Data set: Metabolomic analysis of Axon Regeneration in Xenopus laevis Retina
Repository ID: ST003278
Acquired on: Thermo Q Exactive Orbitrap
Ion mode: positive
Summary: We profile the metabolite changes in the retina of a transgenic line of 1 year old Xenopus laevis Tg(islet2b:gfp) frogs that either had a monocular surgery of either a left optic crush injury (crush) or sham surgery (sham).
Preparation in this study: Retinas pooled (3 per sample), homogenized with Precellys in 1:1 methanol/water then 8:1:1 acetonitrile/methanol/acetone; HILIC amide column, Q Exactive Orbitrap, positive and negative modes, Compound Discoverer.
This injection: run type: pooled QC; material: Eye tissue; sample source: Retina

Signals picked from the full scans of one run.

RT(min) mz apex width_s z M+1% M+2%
4.06 74.0970 1.8e7 7 - - -
4.08 83.0608 1.1e8 4 - - -
4.08 102.1280 2.4e7 6 - - -
4.08 81.0452 1.5e7 5 - - -
4.08 118.1227 7.5e6 6 - - -
4.08 113.1074 5.7e6 6 - - -
4.11 83.0608 1.1e8 10 - - -
4.11 570.2815 9.0e6 21 1 30 5
4.16 210.1332 2.0e6 4 - - -
4.18 202.1798 1.7e7 7 - - -
4.18 118.1227 1.1e7 5 - - -
4.18 113.1075 6.4e6 6 - - -
4.22 83.0608 9.7e7 12 - - -
4.22 81.0452 1.4e7 17 - - -
4.22 100.1124 6.1e6 7 - - -
4.23 102.1280 1.5e7 4 - - -
4.23 118.1227 1.1e7 5 1 7 -
4.23 95.0608 1.0e7 4 - - -
4.23 203.1832 1.9e6 20 - - -
4.29 102.1280 1.0e7 10 - - -
4.30 202.1798 1.2e7 14 - - -
4.32 118.1227 9.3e6 4 - - -
4.32 153.0899 2.0e6 19 1 5 32
4.36 210.1332 1.2e7 12 1 0 -
4.37 95.0607 9.4e6 8 - - -
4.37 113.1075 5.3e6 5 1 10 -
4.39 337.1456 2.4e6 24 1 21 -
4.41 118.1227 8.7e6 4 - - -
4.41 113.1075 7.5e6 17 1 7 -
4.41 165.0507 1.8e6 6 - - -
4.41 211.1366 1.7e6 14 1 12 -
4.41 135.0915 1.6e6 15 1 7 -
4.43 83.0609 7.8e7 4 - - -
4.43 74.0970 2.1e7 6 - - -
4.43 95.0608 8.7e6 6 - - -
4.46 83.0608 8.0e7 4 - - -
4.46 74.0970 2.5e7 4 - - -
4.46 88.0761 4.1e6 16 1 5 -
4.46 225.0716 2.5e6 13 1 9 14
4.48 118.1227 6.2e6 5 - - -
